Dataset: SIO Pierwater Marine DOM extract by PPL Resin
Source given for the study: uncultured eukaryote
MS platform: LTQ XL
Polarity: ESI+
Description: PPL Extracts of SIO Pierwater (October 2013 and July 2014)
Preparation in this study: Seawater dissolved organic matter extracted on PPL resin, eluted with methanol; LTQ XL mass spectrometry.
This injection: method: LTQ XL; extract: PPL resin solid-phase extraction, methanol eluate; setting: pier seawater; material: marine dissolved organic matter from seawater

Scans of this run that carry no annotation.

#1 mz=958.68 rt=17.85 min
```
830.5466 [155]
884.4532 [147]
896.6216 [180]
898.5162 [175]
914.6089 [276]
915.5529 [132]
922.4731 [257]
925.8476 [288]
926.6097 [1000]
927.6340 [306]
928.6484 [101]
939.7651 [161]
940.5801 [592]
941.7097 [340]
```

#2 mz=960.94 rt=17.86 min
```
832.6422 [197]
833.6402 [182]
886.5422 [102]
887.4753 [104]
899.6067 [113]
901.5825 [140]
916.4372 [290]
917.5170 [177]
924.6290 [168]
925.6054 [124]
928.5262 [1000]
929.5136 [601]
942.5828 [745]
943.6450 [457]
```

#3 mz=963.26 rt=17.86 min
```
834.7798 [170]
835.5363 [170]
889.6055 [136]
901.5412 [130]
903.5175 [137]
912.5441 [127]
918.5986 [211]
919.5582 [253]
926.5042 [223]
927.5638 [168]
930.4741 [1000]
931.4977 [795]
944.5079 [574]
945.6374 [542]
```

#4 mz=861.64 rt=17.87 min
```
733.5439 [171]
759.4754 [67]
773.4116 [69]
787.3909 [102]
797.3911 [72]
799.4716 [128]
801.5477 [136]
817.5031 [250]
825.5101 [166]
829.4851 [1000]
830.4461 [208]
831.5024 [66]
843.4388 [556]
844.4470 [105]
```

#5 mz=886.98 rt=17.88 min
```
759.5677 [226]
813.5382 [126]
824.5339 [141]
825.5510 [126]
826.5715 [133]
827.5364 [183]
842.5681 [266]
843.5089 [250]
850.5694 [242]
851.4453 [230]
854.4865 [1000]
855.4474 [965]
868.4785 [775]
869.4452 [589]
```

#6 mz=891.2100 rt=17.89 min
```
762.6116 [98]
763.4724 [113]
817.5776 [156]
829.4913 [133]
830.4374 [116]
831.4827 [229]
846.5897 [170]
847.4871 [245]
854.5466 [135]
855.5128 [185]
858.4623 [926]
859.5523 [1000]
872.5073 [661]
873.4959 [560]
```

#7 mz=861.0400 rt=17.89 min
```
732.6299 [145]
786.5424 [97]
787.4601 [126]
799.4855 [136]
801.5034 [116]
810.4748 [124]
816.5104 [224]
817.4403 [352]
824.5719 [166]
825.4804 [117]
828.4987 [1000]
829.4864 [784]
842.4957 [708]
843.4769 [600]
```

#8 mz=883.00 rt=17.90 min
```
739.4894 [89]
808.4979 [138]
809.4964 [126]
821.6583 [122]
822.6202 [174]
823.5031 [88]
838.4363 [166]
839.5521 [132]
846.5612 [112]
847.5329 [97]
850.4595 [1000]
851.5106 [505]
864.5371 [439]
865.5073 [401]
```

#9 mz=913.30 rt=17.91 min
```
784.6992 [135]
785.5807 [186]
839.5300 [163]
849.4780 [109]
853.4927 [129]
863.5412 [108]
868.5926 [239]
869.4949 [294]
876.4623 [116]
877.4989 [190]
880.5003 [990]
881.5030 [1000]
894.5670 [654]
895.5206 [563]
```

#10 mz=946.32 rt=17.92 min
```
817.5610 [147]
857.7776 [90]
871.4899 [155]
883.5764 [101]
885.5588 [166]
901.6612 [285]
902.5760 [123]
909.5779 [161]
913.5513 [1000]
914.6035 [390]
915.5368 [89]
916.8347 [89]
927.5377 [550]
928.5985 [368]
```

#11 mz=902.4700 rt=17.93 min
```
774.4391 [146]
828.6652 [168]
839.7209 [118]
841.6911 [162]
842.4725 [173]
857.5642 [165]
858.5440 [339]
859.5438 [138]
866.5538 [171]
869.6443 [854]
870.4826 [1000]
871.5198 [234]
883.6143 [355]
884.5488 [781]
```

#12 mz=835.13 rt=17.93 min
```
557.3024 [241]
561.2062 [251]
687.4290 [387]
691.4265 [141]
707.4827 [184]
761.5312 [145]
775.4826 [153]
790.5283 [181]
791.5218 [247]
799.6274 [142]
802.4139 [791]
803.4821 [1000]
816.5507 [696]
817.5359 [631]
```
